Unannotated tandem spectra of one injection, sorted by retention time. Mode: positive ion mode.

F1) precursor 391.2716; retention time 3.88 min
129.0900 11
157.0844 18
175.0966 13
189.1110 12
203.1283 23
217.1467 17
227.1288 16
231.1256 19
245.1379 12
355.2145 24
356.2108 12
373.2216 100
374.2247 28
389.1895 10

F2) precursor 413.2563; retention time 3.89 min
128.0807 65
145.0974 56
149.0953 60
155.1048 67
191.0358 67
221.1513 100
227.1298 95
261.1890 65
317.1759 58
362.1284 60
375.2603 63
377.2368 72
379.2449 95
411.1636 77

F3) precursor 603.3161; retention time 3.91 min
166.0883 5
167.1045 4
193.0525 4
260.1553 4
261.1084 24
262.1103 5
270.8518 4
365.1353 100
366.1400 20
367.1679 6
367.2081 4
387.1471 6
580.7664 4
603.3157 8

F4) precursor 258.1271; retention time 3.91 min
103.0592 9
105.0330 47
105.0691 7
106.0370 8
107.0840 8
131.0848 8
135.0792 8
156.1042 7
160.9832 8
163.0743 100
163.1472 7
164.0753 19
239.1295 22
240.1337 17

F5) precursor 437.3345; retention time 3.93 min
118.0733 30
131.0883 28
133.0854 30
145.0470 28
195.0980 28
247.1453 28
249.0650 31
269.1346 33
285.1813 46
393.2249 31
401.2689 30
434.2538 43
435.2300 74
435.2704 100

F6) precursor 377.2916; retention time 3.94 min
125.0958 25
143.1069 24
149.1291 11
173.9818 6
181.1209 6
200.1410 7
217.1432 72
218.1476 8
267.1959 8
341.2319 11
359.2440 100
360.2440 28
361.2482 9
375.1797 7

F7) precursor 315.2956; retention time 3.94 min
105.0338 16
129.1267 3
138.9819 3
149.0586 53
150.0663 9
155.0328 3
171.1091 3
212.2016 100
213.2048 21
214.2057 5
231.1172 3
274.1729 3
279.1665 3
296.1974 3

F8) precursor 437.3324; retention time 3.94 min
144.0525 45
153.1276 36
164.1109 39
172.1223 39
175.1166 42
191.1042 39
203.1449 36
209.1529 36
227.1259 67
243.0615 36
282.0873 37
360.2084 36
435.2322 84
435.2657 100

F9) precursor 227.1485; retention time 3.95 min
99.0442 46
119.0865 51
123.0800 40
125.0965 60
127.0737 46
145.1068 38
149.0604 100
151.1116 75
165.1261 43
208.0997 90
209.1537 76
213.1201 43
217.1062 40
225.1127 43

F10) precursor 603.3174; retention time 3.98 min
127.0207 3
161.0930 3
172.0806 3
189.0840 3
219.8952 3
261.1096 20
262.1143 4
332.1669 3
363.0858 3
364.0002 3
365.1352 100
366.1381 23
367.1453 4
487.2216 3

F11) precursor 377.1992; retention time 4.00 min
105.0332 9
106.0389 3
179.0030 8
197.0102 4
215.0241 3
237.0425 4
258.1016 100
259.1044 9
260.1013 3
295.0847 8
313.0942 7
375.1771 3
375.2104 3
377.1983 4

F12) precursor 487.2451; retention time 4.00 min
107.0483 11
133.0991 10
163.0386 11
171.1039 9
178.0600 16
227.1237 8
245.1402 11
247.1307 10
251.1200 8
261.1071 35
325.1425 100
326.1461 32
455.2558 10
485.2378 9

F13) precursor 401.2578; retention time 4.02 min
109.0993 53
151.0730 57
163.0801 53
171.0995 74
189.1151 93
213.1099 82
227.1252 100
238.0933 40
271.1267 43
272.0999 41
347.2202 90
350.1857 41
383.2088 54
399.3011 66

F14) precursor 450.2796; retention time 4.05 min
111.0434 4
113.0584 3
155.0698 11
217.1067 3
236.0815 3
389.1836 3
433.2068 100
434.2090 17
435.2154 4

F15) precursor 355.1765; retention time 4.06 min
149.0957 10
155.0715 8
159.0666 9
163.0285 8
165.0726 5
179.0029 6
181.0389 9
197.0061 8
236.0804 100
237.0855 14
238.0768 10
250.2242 5
258.1015 10
273.0639 13

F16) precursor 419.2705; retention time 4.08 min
105.0712 8
125.0961 10
189.1139 9
213.1109 49
214.1125 10
217.1425 10
227.1286 73
231.1228 36
245.1389 42
383.2063 24
384.2098 9
387.2376 18
401.2186 100
402.2206 24

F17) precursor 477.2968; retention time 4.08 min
105.0336 34
106.0373 8
117.0903 17
123.0454 3
125.0982 3
163.0756 100
164.0777 15
165.0821 3
227.1259 3
228.1258 3
239.1280 73
240.1335 12
445.2501 5
457.2431 3

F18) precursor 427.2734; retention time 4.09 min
91.0562 37
147.1143 65
151.0729 37
163.0786 39
227.1285 66
261.1063 63
262.1150 63
337.1790 42
377.2229 42
377.2737 100
391.2585 49
395.2762 66
411.2033 63
425.2485 41

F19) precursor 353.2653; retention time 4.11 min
111.0435 25
131.0544 31
140.0506 25
159.1179 25
209.1500 30
222.0974 25
234.1195 26
235.1238 27
250.1144 26
299.1410 26
309.1823 25
334.1758 25
335.2436 28
351.2096 100

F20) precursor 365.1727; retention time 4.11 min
146.9715 27
152.0472 27
155.1073 25
175.1484 27
204.0530 28
207.0985 27
212.1724 26
219.2062 28
227.1331 28
291.2470 28
323.1453 42
343.1726 26
363.1742 100
363.2125 41

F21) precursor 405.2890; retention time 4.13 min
125.0970 6
143.1056 5
171.1010 12
189.1131 7
217.1434 23
218.1487 5
227.1277 23
228.1307 4
245.1389 34
246.1425 6
369.2265 22
370.2305 4
387.2379 100
388.2415 24

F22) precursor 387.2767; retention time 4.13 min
125.0960 78
126.1076 32
153.0836 40
171.1003 100
189.1179 99
190.1187 37
195.1440 44
213.1136 33
227.1283 79
245.1371 77
351.2188 34
369.2299 68
370.2332 47
385.2607 39

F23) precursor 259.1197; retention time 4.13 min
99.0820 18
104.9735 17
105.0347 26
128.9688 20
154.9663 15
164.0789 44
165.0779 21
169.0637 17
199.1687 100
200.1700 21
209.1512 21
212.1377 17
241.1224 16
247.1207 19

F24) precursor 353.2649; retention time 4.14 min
99.0463 39
157.0921 33
163.1118 64
179.1081 36
191.0991 33
197.1460 53
209.1598 44
229.1602 36
251.1627 37
274.0978 39
293.1163 33
301.1078 46
317.1668 33
351.2135 100

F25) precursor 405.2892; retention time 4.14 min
123.0769 5
125.0978 8
171.1006 8
189.1140 6
217.1434 21
227.1290 25
229.1429 14
245.1383 27
246.1402 6
369.2265 27
370.2320 5
387.2364 100
388.2414 25
389.2375 6

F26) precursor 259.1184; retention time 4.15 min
95.0839 29
105.0352 52
109.0682 30
137.0667 33
164.0790 100
179.0110 33
181.0785 28
199.1691 61
211.1397 32
227.0589 34
227.1030 30
248.1154 29
249.0966 32
251.0900 29

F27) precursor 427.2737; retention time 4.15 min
107.0861 33
110.0421 40
127.1150 37
206.0858 33
213.1174 34
225.1477 45
258.1006 38
269.1400 40
275.1750 34
317.2113 37
333.2044 47
425.2153 95
425.2376 75
425.2463 100

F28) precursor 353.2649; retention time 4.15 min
91.0562 45
105.0691 41
106.0681 38
109.0288 43
113.1018 40
117.0657 83
134.0719 38
157.0845 41
213.1610 41
221.0822 41
247.1174 41
301.2249 43
325.1246 48
351.2125 100

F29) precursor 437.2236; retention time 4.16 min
97.0657 9
125.0989 9
231.1779 9
254.1330 10
268.1559 10
335.1888 9
342.6739 9
348.7475 9
367.1663 9
377.1510 12
403.0913 9
418.2560 9
435.2357 35
435.2702 100

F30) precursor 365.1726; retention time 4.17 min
106.0721 67
123.0394 69
123.1144 64
145.1022 61
165.0932 67
169.1178 61
193.0884 61
217.1650 72
243.0976 100
263.1300 69
265.1103 72
275.2047 72
350.1337 72
363.1765 75

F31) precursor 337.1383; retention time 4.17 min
101.0588 19
105.0325 21
117.0667 31
123.0879 24
141.0712 20
143.0855 21
155.1147 22
187.1481 19
207.1374 30
219.0972 21
305.1713 20
319.1902 23
335.1839 40
335.2207 100

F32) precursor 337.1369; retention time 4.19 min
121.1042 19
133.0993 19
145.0951 18
153.0934 18
161.0892 18
175.1142 18
177.0824 20
195.1022 20
236.1286 18
275.1949 18
290.1792 18
293.1740 31
335.1747 40
335.2234 100

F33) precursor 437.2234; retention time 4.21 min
109.0579 18
119.0889 15
175.1124 13
196.1033 14
211.1328 13
227.1241 26
235.1271 23
265.1724 10
295.1572 15
297.1568 14
317.1380 16
377.1563 100
378.1577 13
435.2725 55

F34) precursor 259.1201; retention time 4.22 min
107.0903 38
123.0792 40
135.0747 36
137.0538 63
151.0756 41
164.0789 100
167.0353 44
169.0611 40
169.1024 40
185.9209 38
209.1238 38
219.1003 46
232.1162 40
232.1374 43

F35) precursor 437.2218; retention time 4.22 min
103.0775 15
107.0862 28
133.1026 16
156.1044 16
183.0986 25
235.1293 34
236.1378 23
257.0830 21
301.8950 16
377.1569 100
378.1591 24
399.2291 20
435.2331 56
435.2667 77

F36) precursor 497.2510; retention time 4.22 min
109.0704 8
127.0736 10
183.1499 7
259.0943 100
260.1001 21
261.1091 73
262.1117 15
263.1980 7
278.1382 7
337.1012 13
379.1699 7
385.2395 8
387.6902 7
479.3399 8

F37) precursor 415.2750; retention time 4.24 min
125.0962 32
135.0777 14
153.0909 12
171.1005 86
172.1066 21
189.1123 45
190.1115 12
227.1277 100
228.1292 12
259.0851 12
261.1104 29
341.2439 12
397.2232 27
398.2262 13

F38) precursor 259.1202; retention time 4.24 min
99.0483 94
142.0316 56
164.0821 100
171.0288 56
189.0405 67
195.1022 64
202.0529 78
209.1569 56
211.0243 58
226.1513 64
233.0955 58
236.1011 69
238.1032 81
245.0786 78

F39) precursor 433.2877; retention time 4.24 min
125.0950 4
171.1015 10
172.1069 3
189.1127 5
227.1283 56
228.1319 10
245.1388 100
246.1402 9
397.2204 16
398.2271 5
415.2329 51
416.2356 12
416.2818 2
417.2413 2

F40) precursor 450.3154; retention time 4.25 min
133.1062 6
189.1100 5
227.1281 49
228.1342 7
245.1375 100
246.1428 11
251.0932 5
397.2233 20
398.2202 5
399.2356 5
415.2316 51
416.2385 10
417.2331 5
433.2430 5

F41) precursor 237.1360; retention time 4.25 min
96.0811 8
105.0321 52
106.0421 8
109.1010 8
123.0439 8
136.0515 8
159.0668 10
163.0749 100
173.0446 8
189.0214 12
191.0688 8
217.1066 8
227.0605 8
229.0722 8

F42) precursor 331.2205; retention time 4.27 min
105.0357 22
106.0373 7
117.0687 8
139.0992 7
149.0591 100
177.0881 28
213.1319 7
226.2213 32
267.1702 7
295.2301 11
313.2365 7
315.1959 7
329.1391 11
331.2194 9

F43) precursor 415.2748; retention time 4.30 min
125.0955 28
143.1077 7
171.1008 46
172.0972 6
189.1114 37
190.1117 7
227.1275 100
228.1316 9
245.1383 4
261.1079 6
381.2334 5
397.2210 37
398.2242 7
413.1954 6

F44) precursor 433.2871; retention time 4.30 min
97.1010 3
125.0963 5
171.1016 6
172.1060 2
189.1123 5
227.1281 86
228.1311 10
245.1381 60
246.1428 10
397.2224 29
398.2240 6
415.2331 100
416.2354 20
417.2397 4

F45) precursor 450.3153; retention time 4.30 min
97.1007 3
125.0956 9
126.0993 3
171.1024 5
227.1280 63
228.1321 4
245.1392 31
246.1436 6
397.2216 23
398.2234 8
415.2315 100
416.2376 17
417.2436 3
447.2323 3

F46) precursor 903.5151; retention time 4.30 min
209.0481 11
227.0596 24
245.0682 23
246.0739 5
263.0771 13
283.0836 12
301.0955 28
302.0976 5
319.1025 8
415.1659 6
455.2235 5
471.1896 100
472.1903 25
473.1898 6

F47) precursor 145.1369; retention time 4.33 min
103.0758 100
103.9594 21
104.0105 22
106.9895 23
109.1012 43
115.0760 57
115.9636 22
116.0750 19
117.0732 24
117.0906 55
122.0196 22
127.1096 26
128.9507 21
130.0050 21

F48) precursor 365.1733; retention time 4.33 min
123.0822 22
181.0652 22
193.1189 20
211.0994 21
231.1206 20
247.0644 24
279.0972 22
288.1203 20
300.9594 22
321.9563 23
328.1791 38
347.1876 30
363.2090 100
363.3440 21

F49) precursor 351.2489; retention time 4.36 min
120.0802 21
128.0492 21
167.0609 19
179.0882 21
201.0847 21
202.1138 28
225.0464 20
240.1138 21
251.1202 21
279.1237 24
289.1775 31
294.1347 21
349.1601 21
349.2010 100

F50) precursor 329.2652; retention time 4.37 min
99.0423 14
105.0330 29
109.1001 23
121.0998 15
139.1110 17
149.0585 100
155.1057 26
157.1214 38
165.1283 13
193.1271 15
195.1387 17
275.2028 25
293.2104 87
294.2124 24

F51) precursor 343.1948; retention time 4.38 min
99.1017 7
105.0335 79
121.0982 8
163.0758 100
164.0773 33
167.1149 8
183.1336 10
207.1371 7
221.0911 7
222.1003 8
293.2030 18
309.2018 8
311.1851 10
311.2241 10

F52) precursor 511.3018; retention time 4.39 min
105.0712 46
121.0648 48
124.0781 52
126.0971 54
157.1025 48
211.1320 65
239.1350 52
276.0397 48
346.6676 62
347.1712 52
349.1225 54
479.2973 71
508.2583 62
509.2553 100

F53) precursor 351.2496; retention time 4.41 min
129.0702 55
135.0814 60
211.1395 55
229.1598 55
251.1257 60
263.2104 55
270.1322 60
277.2200 100
295.1343 60
311.1286 57
315.2382 60
317.1756 88
333.1990 60
349.1960 100

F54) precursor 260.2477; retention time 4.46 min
106.0855 100
121.1020 12
127.1150 12
133.0191 13
135.0862 12
138.0975 10
139.0752 12
179.1521 10
185.1165 11
196.0782 13
199.1708 11
208.0656 10
217.0685 11
227.1660 10

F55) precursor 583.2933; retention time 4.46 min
124.0803 43
133.0893 85
155.0893 64
166.0858 52
177.1095 66
199.1272 62
221.1207 49
251.1657 49
267.1588 48
337.1038 61
510.7341 48
544.1720 46
581.3644 100
583.2944 66

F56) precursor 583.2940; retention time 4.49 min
117.0699 37
121.0648 32
124.0804 43
237.1646 37
251.1689 34
261.1510 38
349.1524 34
411.2434 38
549.7191 33
567.3386 45
577.1168 35
581.3259 35
581.3630 100
583.2985 82

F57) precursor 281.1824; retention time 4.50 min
107.0479 47
116.0591 21
117.0685 24
123.0427 29
131.0848 19
133.0651 66
147.0804 25
187.1114 38
197.0574 34
199.0748 42
211.0774 100
213.0934 22
225.0911 34
239.1061 69

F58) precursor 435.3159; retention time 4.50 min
107.0615 16
117.0710 16
125.0945 18
173.0759 15
209.1569 23
260.1523 18
262.1198 16
287.0246 16
293.1400 18
311.0695 21
360.1600 18
399.2317 23
417.2656 19
433.2547 100

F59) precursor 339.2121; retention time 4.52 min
105.0327 12
122.1061 5
139.0735 5
171.1223 7
195.1355 5
203.1367 5
247.0893 7
251.1562 5
257.2581 5
269.1400 5
323.0844 6
331.6891 7
337.1042 100
337.1906 7

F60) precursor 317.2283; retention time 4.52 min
105.0332 28
111.0443 8
129.0538 7
147.0678 7
149.0598 100
149.0928 8
150.0616 19
151.0779 7
171.1390 7
175.0992 7
181.0651 6
226.1124 8
237.1347 7
263.2107 7

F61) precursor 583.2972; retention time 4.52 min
107.0861 62
117.0696 42
221.1355 40
267.1562 58
359.0966 42
365.1918 55
386.1334 40
395.2068 40
565.3298 52
580.3533 42
581.2880 69
581.2977 42
581.3669 100
583.3029 97

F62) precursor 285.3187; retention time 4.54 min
131.0838 2
138.1605 2
153.1252 2
183.1039 2
189.1251 2
190.1628 2
205.1677 2
215.2093 2
217.1075 2
228.0957 2
239.0796 2
240.2331 100
241.2354 20
283.1487 3

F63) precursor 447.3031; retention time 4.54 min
105.0340 19
121.0985 16
149.0215 27
149.0591 42
149.0967 22
227.1255 52
241.1423 42
242.1497 15
245.1387 29
259.1531 49
411.2368 33
412.2456 18
429.2491 100
431.2474 20

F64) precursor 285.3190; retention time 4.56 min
110.0589 7
113.0596 11
129.0185 7
139.1064 7
140.0812 7
195.0328 7
209.0821 7
209.1297 7
230.0971 7
236.1316 7
240.2310 100
241.2359 31
245.0061 7
265.1397 7

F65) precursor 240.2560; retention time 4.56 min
105.0333 38
106.0374 12
107.0162 7
107.0841 7
117.0882 7
157.0995 7
161.0943 8
163.0762 100
164.0788 8
177.0665 7
181.0438 9
183.1750 8
195.1411 7
223.1354 7

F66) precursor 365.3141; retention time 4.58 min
111.0769 39
125.0967 42
137.0598 32
161.1371 33
173.0340 30
199.1132 30
207.0774 35
210.1154 30
231.1628 30
243.0980 53
307.2755 100
315.2032 32
336.1833 33
363.2112 66

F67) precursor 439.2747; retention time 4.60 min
92.0568 40
128.0648 44
173.0731 40
183.1389 40
189.0239 50
205.0907 44
207.1344 40
209.1192 42
326.1469 45
376.1617 44
408.2326 44
436.2756 100
437.1908 52
437.2456 97

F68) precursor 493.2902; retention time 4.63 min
121.0998 53
129.0749 42
177.1327 42
238.1063 44
283.0991 41
293.1672 62
357.1140 41
377.2079 45
439.2944 45
455.3398 56
458.2492 42
461.2704 52
475.3210 48
491.2911 100

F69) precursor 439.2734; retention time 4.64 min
143.1053 46
169.1231 54
245.0830 48
254.1204 46
268.1202 61
295.1484 48
322.1275 50
343.1416 46
347.2270 52
405.2699 68
423.2389 82
434.3346 48
436.2818 100
437.2557 68

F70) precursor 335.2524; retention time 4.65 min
98.9750 31
117.0753 31
134.1104 28
149.0597 100
151.0975 30
179.0828 31
183.1346 44
235.1579 30
252.2128 31
258.1869 30
261.1054 31
279.2266 38
289.1606 30
319.1476 30

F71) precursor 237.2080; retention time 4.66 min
105.0318 38
127.1114 8
132.9938 8
145.0974 9
159.1119 8
163.0750 100
164.0797 9
168.9188 8
173.0863 11
175.1483 8
191.0247 8
204.0444 9
225.0970 10
227.1330 10

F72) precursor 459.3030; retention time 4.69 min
151.1111 21
169.1262 19
227.1284 61
253.1412 100
254.1461 19
261.1074 23
271.1548 32
272.1591 28
423.2390 69
424.2324 18
425.2477 17
441.2487 83
442.2487 20
456.2661 18

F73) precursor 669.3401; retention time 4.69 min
115.0745 100
117.0687 68
157.1018 76
160.9704 71
169.0984 92
207.1143 95
251.1244 71
265.0749 82
266.1441 79
281.1332 71
321.0966 84
382.8932 71
457.0564 82
506.2860 74

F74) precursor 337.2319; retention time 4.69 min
105.0018 15
121.1019 20
152.1181 16
155.1071 16
165.1389 16
203.1478 18
218.1005 19
219.1735 18
239.9810 16
278.1742 15
291.1957 16
317.2180 18
327.1673 18
335.2181 100

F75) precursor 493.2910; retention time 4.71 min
111.0796 49
143.1084 74
205.1193 65
209.1555 86
221.1489 86
227.1239 67
229.1298 56
283.1461 49
375.2639 65
473.2676 63
473.3036 60
490.2436 54
491.2687 65
491.2975 100

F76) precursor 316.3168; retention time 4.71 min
105.0336 35
110.0650 9
149.0593 100
150.0633 21
183.0340 9
197.1883 11
214.2152 13
227.1119 7
250.2486 14
279.1939 11
280.2632 90
281.2663 36
286.0572 7
291.1823 7

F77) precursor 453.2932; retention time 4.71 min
136.0815 37
167.0377 39
209.1182 44
218.0918 38
227.1269 100
237.1254 38
261.1150 39
265.1506 37
298.2337 37
414.6692 38
421.2620 51
437.2680 44
451.2300 65
451.2674 66

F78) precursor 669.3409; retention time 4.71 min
105.0691 77
121.0644 79
141.0703 74
159.0817 57
169.1001 100
181.0998 83
227.1367 94
288.2931 75
333.2007 57
363.1943 55
369.1761 66
429.1893 64
593.3293 55
667.3007 64

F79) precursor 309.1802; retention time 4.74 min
107.0480 77
133.0630 50
137.0584 69
161.0598 100
162.0672 98
163.0715 82
185.0956 67
229.0867 71
235.0741 100
249.1278 82
255.1017 52
267.1049 89
268.1047 54
277.1205 73

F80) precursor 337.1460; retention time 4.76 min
93.0821 46
133.0661 52
167.1134 56
169.0970 48
175.1509 52
184.0737 89
227.0759 46
244.9997 50
259.1685 50
293.2060 68
317.1792 57
330.3180 48
335.1804 83
335.2229 100

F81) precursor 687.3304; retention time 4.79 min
127.0735 59
128.0626 67
143.0949 64
171.1004 93
195.1075 64
211.1193 62
333.2622 64
347.1414 90
462.3380 71
485.2422 67
514.8079 59
551.9396 59
680.4101 62
685.3314 100

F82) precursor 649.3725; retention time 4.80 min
99.0440 37
111.0437 29
113.0625 13
127.0741 14
155.0701 100
169.0996 12
173.0793 38
217.1084 35
335.2166 26
337.1044 69
338.1051 25
365.1357 12
605.2771 18
606.2870 14

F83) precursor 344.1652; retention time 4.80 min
105.0332 73
145.0159 12
147.0195 7
151.1106 10
163.0271 9
163.0750 100
164.0787 21
240.2298 12
249.1591 8
251.0795 17
273.0628 9
309.2070 18
325.2032 11
327.2141 10

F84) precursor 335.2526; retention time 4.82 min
149.0596 60
150.0638 100
151.0656 29
183.1335 22
209.1481 20
249.0996 27
250.1174 17
275.1551 24
279.1767 16
311.1113 18
315.1854 17
316.2664 16
333.1680 29
333.1980 29

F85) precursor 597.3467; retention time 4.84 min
125.0011 47
125.0927 46
135.0445 46
147.1185 44
153.0909 100
155.0874 47
209.0792 46
215.1248 46
227.1270 46
261.1118 58
337.1099 71
563.3836 63
594.5651 44
595.3524 73

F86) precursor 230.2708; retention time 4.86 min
105.0359 75
110.1068 44
114.1318 44
123.0858 56
144.0337 44
149.0615 100
176.9713 44
188.0823 56
192.0897 52
200.0570 48
207.0746 46
212.2372 83
218.0391 50
228.1440 81

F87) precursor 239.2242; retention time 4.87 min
97.1030 7
99.0463 7
101.0088 7
105.0331 32
117.0946 8
127.1150 7
133.0993 7
137.0900 7
163.0752 100
164.0781 13
175.1142 7
211.2047 16
212.2038 9
237.1974 10

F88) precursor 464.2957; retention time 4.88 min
105.0671 11
119.0847 14
147.1170 100
207.1405 16
227.1300 13
233.1500 9
268.1494 14
314.1416 9
327.1811 16
387.2034 52
388.2057 30
427.2719 11
429.2562 11
445.2884 9

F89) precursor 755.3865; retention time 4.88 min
117.0668 62
131.0919 49
141.0683 47
143.0856 47
149.0990 40
169.1033 47
181.0956 54
213.1610 54
253.1585 49
365.1433 57
444.1010 44
455.1866 42
695.2989 47
753.3677 100

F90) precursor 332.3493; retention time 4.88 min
95.0645 6
105.0322 28
119.0866 8
139.0500 6
141.1302 7
149.0592 100
150.0607 10
154.0912 6
155.1054 17
173.1166 15
193.0912 6
279.2315 13
297.2139 9
315.2110 8

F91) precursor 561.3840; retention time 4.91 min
213.1093 36
227.1278 38
231.1225 22
245.1371 32
355.2107 57
369.2248 32
373.2210 91
387.2362 61
401.2149 63
415.2316 43
525.3032 86
526.3121 32
543.3171 100
544.3196 37

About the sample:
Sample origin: Homo sapiens
MS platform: maXis
Sample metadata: material: skin swab
Dataset: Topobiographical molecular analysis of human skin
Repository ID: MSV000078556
